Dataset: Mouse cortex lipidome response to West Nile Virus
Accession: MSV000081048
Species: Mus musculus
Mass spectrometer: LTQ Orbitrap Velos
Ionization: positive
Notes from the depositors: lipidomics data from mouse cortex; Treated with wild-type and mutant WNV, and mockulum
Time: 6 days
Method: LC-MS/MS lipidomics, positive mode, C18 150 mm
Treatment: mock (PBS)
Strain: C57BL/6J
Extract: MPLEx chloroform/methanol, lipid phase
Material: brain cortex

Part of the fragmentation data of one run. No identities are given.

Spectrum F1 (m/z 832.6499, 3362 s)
MZ	RelativeIntensity
184.0515	462
340.7917	22
691.5396	203
709.4297	71
734.3246	288
735.6467	113
773.5397	999
789.6443	258
798.6112	31
817.2039	27

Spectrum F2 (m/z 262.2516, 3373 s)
MZ	RelativeIntensity
135.1692	44
149.1481	105
161.0864	50
245.2267	281
262.2504	999

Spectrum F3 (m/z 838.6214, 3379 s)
MZ	RelativeIntensity
184.0294	999
185.0612	110
600.4316	22
653.6293	114

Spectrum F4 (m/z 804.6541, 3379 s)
MZ	RelativeIntensity
184.0753	55
339.9283	41
391.1403	85
392.2795	98
413.3782	106
414.4571	54
496.5624	46
522.2841	42
574.6775	40
586.9917	55
612.7716	160
624.6510	999
626.6057	126
635.5782	43
642.8016	287
663.5319	78
690.5192	71
750.8026	57

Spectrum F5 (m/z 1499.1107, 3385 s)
MZ	RelativeIntensity
565.6019	330
591.6075	999
602.6226	85
605.7118	85
615.8729	136
627.4813	808
652.7125	124
653.8967	316
706.4894	185
748.5539	234
768.7606	876
775.8141	89
794.5337	171
1264.9785	78
1394.0648	81
1406.7148	158
1438.4235	133
1481.4781	124

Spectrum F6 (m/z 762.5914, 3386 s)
MZ	RelativeIntensity
184.0196	999
185.0103	125
186.0354	46
262.2520	216
264.2800	140
266.3318	35
293.2902	45
524.1601	40
582.6892	737
584.6947	150
600.5947	323
601.3350	46
616.7701	33
636.3951	71
664.5153	55
678.3315	36
718.6409	34
744.6659	35

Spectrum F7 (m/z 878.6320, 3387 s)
MZ	RelativeIntensity
205.2186	193
215.0302	213
229.9139	97
276.1705	404
310.3669	376
462.3521	306
541.8467	160
546.3690	238
598.6082	289
644.8679	304
653.6174	364
737.6515	390
756.0679	116
776.7976	220
784.8511	349
819.4424	999
835.9065	488
836.5387	336

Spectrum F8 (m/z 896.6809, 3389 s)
MZ	RelativeIntensity
386.3812	99
514.1566	261
531.0331	773
535.2803	211
600.6118	347
641.6240	999
686.4849	322
712.0813	137
755.7207	396
768.7911	180
786.2478	161
790.6497	360
841.3389	398
878.5563	952

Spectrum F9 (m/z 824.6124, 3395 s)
MZ	RelativeIntensity
184.0664	999
185.0051	20
262.2478	35
478.2385	24
481.3097	24
558.1828	39
618.5160	32
643.5679	55
645.0448	36
661.5930	41
662.7174	50
663.5482	57
802.6583	67

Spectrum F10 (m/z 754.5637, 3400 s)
MZ	RelativeIntensity
266.2466	41
267.3181	28
364.2697	999
365.2295	976
366.2184	333
389.2933	278
390.2816	519
391.2794	249
613.5634	109
735.5975	214
736.5759	256

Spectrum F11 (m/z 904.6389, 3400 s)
MZ	RelativeIntensity
651.5196	999
652.1929	44

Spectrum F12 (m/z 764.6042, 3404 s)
MZ	RelativeIntensity
184.0157	999
184.9951	254
186.0069	105

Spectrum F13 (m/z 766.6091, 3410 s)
MZ	RelativeIntensity
124.9997	32
184.0732	999
185.0768	424
186.0776	446
187.0809	99

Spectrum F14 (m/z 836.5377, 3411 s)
MZ	RelativeIntensity
251.8798	32
318.0920	49
465.2741	72
540.2272	167
541.7097	84
590.5940	70
651.4926	72
656.4377	999
658.6323	304
674.7841	536
691.8391	34
829.9760	171

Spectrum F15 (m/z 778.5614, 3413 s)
MZ	RelativeIntensity
198.0015	147
367.7945	27
385.2743	178
386.3427	380
389.2242	119
390.3666	133
392.2945	747
393.3473	999
394.3153	575
448.3371	58
497.2722	66
542.2133	47
623.8091	28
735.6251	61
760.6005	353

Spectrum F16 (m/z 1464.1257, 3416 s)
MZ	RelativeIntensity
104.1071	223
105.1454	58
172.1238	60
184.0722	69
221.0506	60
228.0980	90
308.0657	999
383.6689	65
402.0450	64
532.5933	64
886.5799	80
976.3041	61
1035.5280	66
1087.2002	59
1100.7130	60
1277.1625	72
1297.2570	227
1425.3582	59

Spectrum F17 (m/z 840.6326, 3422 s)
MZ	RelativeIntensity
183.9723	999
185.0582	226
186.0770	147
525.6629	34
526.6359	31
655.5962	92

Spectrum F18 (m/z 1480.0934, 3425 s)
MZ	RelativeIntensity
385.2943	167
392.2570	242
393.4676	101
561.6636	132
562.5413	122
702.6145	133
703.6831	281
704.6797	90
718.4922	121
758.5840	110
762.6461	79
776.6459	298
777.5937	999
778.6024	492
954.6394	175
1000.9241	115
1026.8451	95
1461.8220	100

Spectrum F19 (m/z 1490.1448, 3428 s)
MZ	RelativeIntensity
437.7912	94
554.2107	152
789.7999	206
796.5999	96
942.5854	254
996.2590	100
1027.2572	103
1097.4628	105
1098.6288	125
1115.0851	102
1125.8901	123
1169.0171	999
1311.5271	419
1384.7122	264
1430.3125	615
1438.3854	103
1443.8873	90
1478.7644	538

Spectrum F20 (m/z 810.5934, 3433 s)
MZ	RelativeIntensity
146.9816	999
184.0731	202
264.2683	56
265.2522	23
467.2532	46
605.5496	434
627.5320	713
751.5233	203
810.5976	85

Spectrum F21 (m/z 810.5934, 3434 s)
MZ	RelativeIntensity
627.5471	164
630.6550	261
648.6275	109
751.5413	999
752.3243	29

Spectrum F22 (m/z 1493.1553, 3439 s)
MZ	RelativeIntensity
702.1875	43
760.9060	44
788.7445	393
789.7081	999
790.6458	455
791.6377	139
888.6224	44
913.6840	32
945.8613	40
1108.7372	62
1185.8615	36
1396.7988	21
1414.1536	72

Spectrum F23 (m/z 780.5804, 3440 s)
MZ	RelativeIntensity
216.7989	43
247.3130	112
270.1954	72
348.9960	133
354.2585	211
455.7057	83
559.8018	68
588.5535	207
600.5853	999
605.4764	126
619.0184	160
639.6436	300

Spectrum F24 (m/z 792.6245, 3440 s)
MZ	RelativeIntensity
124.9997	35
184.0730	999
185.0767	419
186.0774	428
187.0808	97

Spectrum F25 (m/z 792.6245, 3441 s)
MZ	RelativeIntensity
184.0672	999
185.0095	551
186.1032	529
187.1060	85
188.0991	20
528.5386	21
612.7413	33
629.5843	20
651.5566	623
652.1745	43
749.7825	69

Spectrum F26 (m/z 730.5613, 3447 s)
MZ	RelativeIntensity
95.0855	59
97.1010	39
109.1009	32
111.1168	28
121.1008	46
135.1166	47
149.1321	22
265.2520	22
266.2557	28
292.2986	33
293.3025	61
294.3059	41
339.2888	637
340.2922	999
341.2948	579
390.2761	99
391.2793	149
392.2826	81

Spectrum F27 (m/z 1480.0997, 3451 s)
MZ	RelativeIntensity
390.3019	279
391.3461	188
392.2739	443
393.4278	173
587.5715	119
588.7792	91
611.6719	109
612.6235	173
728.7390	559
729.6884	363
730.6608	515
752.7211	565
753.5884	999
754.5692	439
979.8695	223
980.8137	97
1001.9493	112
1002.9557	120

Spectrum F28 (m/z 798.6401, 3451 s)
MZ	RelativeIntensity
91.0542	32
93.0702	38
120.9659	230
121.1016	33
145.9972	66
164.0079	295
184.0730	999
264.2674	46
265.2717	37
307.2986	106
336.6971	29
427.2573	33
445.2687	47
487.2203	189
635.5521	34
657.5202	515
675.5319	53
755.4963	396

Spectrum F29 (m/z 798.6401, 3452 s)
MZ	RelativeIntensity
183.9408	33
265.3284	118
363.4504	36
376.0045	44
414.4611	45
603.7084	32
614.8102	91
615.7952	72
616.7683	396
617.7505	107
618.7419	179
634.6737	109
635.7438	56
636.6221	100
657.6482	263
675.5444	76
755.5553	999
756.5159	45

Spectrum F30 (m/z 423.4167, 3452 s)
MZ	RelativeIntensity
109.1203	29
111.1465	32
190.9118	24
205.2449	37
217.0899	25
279.2615	26
307.1876	50
326.0486	25
349.3168	187
369.3545	999
370.9576	47

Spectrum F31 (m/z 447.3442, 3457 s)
MZ	RelativeIntensity
79.0215	110
151.1343	528
157.9525	64
177.1505	63
211.0555	74
263.8612	92
266.7513	123
288.9254	282
293.3658	182
294.3658	999
371.2973	57
373.3020	254
382.9050	54
392.2611	110
412.3681	205
422.8955	85
432.2235	55
433.0725	55

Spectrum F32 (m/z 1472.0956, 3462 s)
MZ	RelativeIntensity
361.2673	103
392.2881	285
484.3129	24
579.5620	999
611.5702	78
720.4768	512
752.5601	614
970.7872	232

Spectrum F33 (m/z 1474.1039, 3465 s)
MZ	RelativeIntensity
361.3253	62
362.4305	51
392.4355	353
393.3064	161
394.1999	77
579.5973	470
580.5585	950
581.5258	395
612.5884	39
720.6235	474
721.6121	438
722.5977	210
735.6775	42
752.5970	498
753.6036	999
754.5360	403
972.0854	137
972.7198	181

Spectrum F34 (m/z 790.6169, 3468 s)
MZ	RelativeIntensity
184.0312	999
185.0082	422
186.0993	92
343.2937	26
430.2140	25
486.3816	31
504.3572	22
506.3975	51
566.3959	20
649.5820	50
747.5552	101
748.5859	29

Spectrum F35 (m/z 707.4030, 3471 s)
MZ	RelativeIntensity
184.0318	29
251.3184	29
322.0276	352
333.3652	258
351.3434	999
564.5314	23
565.6655	52
609.5582	27
689.1083	80
690.2942	705

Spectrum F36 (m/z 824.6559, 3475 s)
MZ	RelativeIntensity
124.9993	31
184.0730	999
185.0766	147
186.0773	44
252.2678	38
264.2683	216
278.2834	58
644.6340	29

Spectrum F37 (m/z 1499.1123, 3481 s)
MZ	RelativeIntensity
392.2730	144
605.6328	756
606.5488	549
607.5585	187
613.6534	431
736.6971	226
746.6968	217
747.6685	338
749.6540	140
753.5638	190
754.6532	999
796.6998	239
912.5034	126
998.9139	98
1020.9877	155
1035.8777	94
1138.9451	135
1476.9592	173

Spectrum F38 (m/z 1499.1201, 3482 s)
MZ	RelativeIntensity
364.2074	149
599.7139	221
605.4020	538
606.6326	520
703.8469	412
734.4932	139
746.6187	500
747.7938	886
753.4664	999
763.5852	435
769.3602	291
797.2439	377
883.7194	150
1332.7268	588
1384.5907	499
1429.2068	122
1467.2198	456
1493.2699	933

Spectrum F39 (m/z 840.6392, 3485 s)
MZ	RelativeIntensity
184.0162	999
185.0930	57
556.3635	22
655.5887	219
742.7286	23
764.7900	83
781.7454	21
782.7336	37

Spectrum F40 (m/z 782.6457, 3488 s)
MZ	RelativeIntensity
124.9998	24
146.9817	32
184.0731	999
250.2522	48
251.2567	34
262.2526	223
263.2561	185
264.2573	40
280.2632	22
602.5774	38

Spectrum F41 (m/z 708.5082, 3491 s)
MZ	RelativeIntensity
495.2648	246
496.2680	499
551.3275	325
552.3306	999
607.3895	143
608.3929	748
664.4561	207

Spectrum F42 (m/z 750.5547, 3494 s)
MZ	RelativeIntensity
390.2592	84
605.5914	27
606.5956	262
607.5837	489
608.5812	999
609.5777	927
663.4661	61
707.4777	98
732.6737	23

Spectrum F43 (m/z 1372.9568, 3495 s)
MZ	RelativeIntensity
417.4619	323
480.3520	436
721.4890	510
727.5365	343
746.7296	404
795.9647	461
797.5679	315
808.5680	340
895.8097	408
936.7203	543
1046.9630	328
1075.8223	485
1127.0531	396
1144.9569	608
1231.9222	375
1312.6394	537
1354.1953	841
1355.2251	999

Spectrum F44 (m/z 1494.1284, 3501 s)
MZ	RelativeIntensity
605.5427	761
606.5524	999
607.5743	527
745.7006	32
746.5942	485
747.5817	664
748.6207	343

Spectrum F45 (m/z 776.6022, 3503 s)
MZ	RelativeIntensity
184.0639	890
278.2559	35
385.3734	854
392.3796	999
478.3912	100
483.7558	110
559.8599	29
588.8530	22
626.6263	25
635.6752	34
683.6588	83
687.2305	73
714.6254	165
733.6523	334
758.6886	109
770.1974	102

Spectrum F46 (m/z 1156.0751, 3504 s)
MZ	RelativeIntensity
295.2082	73
331.0820	98
505.3747	348
509.5910	111
511.2681	72
517.4203	203
528.0139	99
529.1682	94
554.3481	137
579.4598	80
588.6053	999
589.6307	318
590.6561	657
651.8102	118
968.6772	74
1107.9863	159
1138.0934	390
1139.0554	159

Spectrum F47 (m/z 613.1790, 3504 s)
MZ	RelativeIntensity
149.0446	198
221.0838	262
222.0841	165
223.0809	195
239.0950	120
281.0510	87
283.0482	87
285.0091	101
287.0068	103
299.0606	101
300.0618	126
301.0587	125
355.0695	419
356.0698	842
357.0668	919
358.0671	999
403.9820	91
418.0340	149

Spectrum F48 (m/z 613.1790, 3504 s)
MZ	RelativeIntensity
221.0918	25
224.1583	25
268.9043	40
269.9658	41
282.0241	128
282.9206	65
284.0440	70
313.2895	95
328.2739	74
355.0979	329
356.0603	412
357.0610	727
358.0943	999
373.0919	46
579.8387	235
580.4922	79
594.6453	537
595.8279	194

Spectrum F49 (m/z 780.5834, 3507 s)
MZ	RelativeIntensity
245.2751	27
262.2397	28
390.1971	112
391.3621	37
393.3015	20
588.6512	44
600.5688	999
601.4816	27
602.6251	73
618.5953	683
639.6712	22
762.5520	40

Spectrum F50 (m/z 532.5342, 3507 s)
MZ	RelativeIntensity
264.2681	538
265.2714	999
266.2747	471
308.2947	20
309.2971	40
532.5352	713

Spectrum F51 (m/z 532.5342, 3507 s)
MZ	RelativeIntensity
264.2612	578
265.2525	999
266.2615	549
284.2945	34
285.3192	52
286.3257	24
309.2514	56

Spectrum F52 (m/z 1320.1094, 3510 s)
MZ	RelativeIntensity
669.7280	277
693.0497	349
697.3734	309
727.7778	203
748.6897	284
759.6949	236
883.7017	184
940.8745	177
1025.0195	284
1036.8293	160
1113.3767	169
1202.4617	169
1218.8796	319
1284.1602	192
1285.2474	193
1302.0646	999
1303.0304	385
1305.0607	373

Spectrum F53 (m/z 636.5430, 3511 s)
MZ	RelativeIntensity
260.1736	80
306.1643	91
307.2885	203
308.2551	115
313.2797	202
314.3597	366
315.3328	97
325.3300	80
342.3657	83
361.3785	113
496.5891	166
577.6440	80
580.3949	80
591.2855	88
600.9101	90
601.5607	133
618.5175	867
619.6572	999

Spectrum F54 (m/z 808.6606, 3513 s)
MZ	RelativeIntensity
184.0266	97
264.2472	263
616.7265	48
625.6699	41
628.7431	999
630.7076	105
646.6898	406
749.6201	72
765.5154	43
790.6160	118

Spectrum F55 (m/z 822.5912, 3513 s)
MZ	RelativeIntensity
91.0541	22
95.0855	42
109.1011	25
117.0697	21
119.0849	23
124.9995	24
131.0850	25
184.0729	999
341.3044	105
681.5801	222

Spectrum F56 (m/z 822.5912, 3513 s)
MZ	RelativeIntensity
184.1680	94
341.3727	36
681.5691	999
763.6805	85

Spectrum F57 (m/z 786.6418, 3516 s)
MZ	RelativeIntensity
184.0729	999
294.3147	275

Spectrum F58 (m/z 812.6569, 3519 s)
MZ	RelativeIntensity
120.9659	99
124.9996	34
146.9816	47
184.0730	999
185.0770	96
186.0768	30
207.9977	658
605.5494	140
627.5320	69
629.5378	23
714.4630	24

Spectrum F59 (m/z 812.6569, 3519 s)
MZ	RelativeIntensity
184.0581	358
207.8919	567
335.3372	86
372.4588	103
605.6500	564
627.5408	999
628.9327	132
629.6721	73
632.6115	224
689.6821	78
714.5272	540
725.4966	613
749.6707	138
753.5679	750
784.6136	74
794.4694	128
795.7751	86
804.0377	72

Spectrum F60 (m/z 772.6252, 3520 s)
MZ	RelativeIntensity
184.0306	999
504.4554	109
508.4720	43
532.4336	32
631.7206	117
712.7391	92
713.5930	381
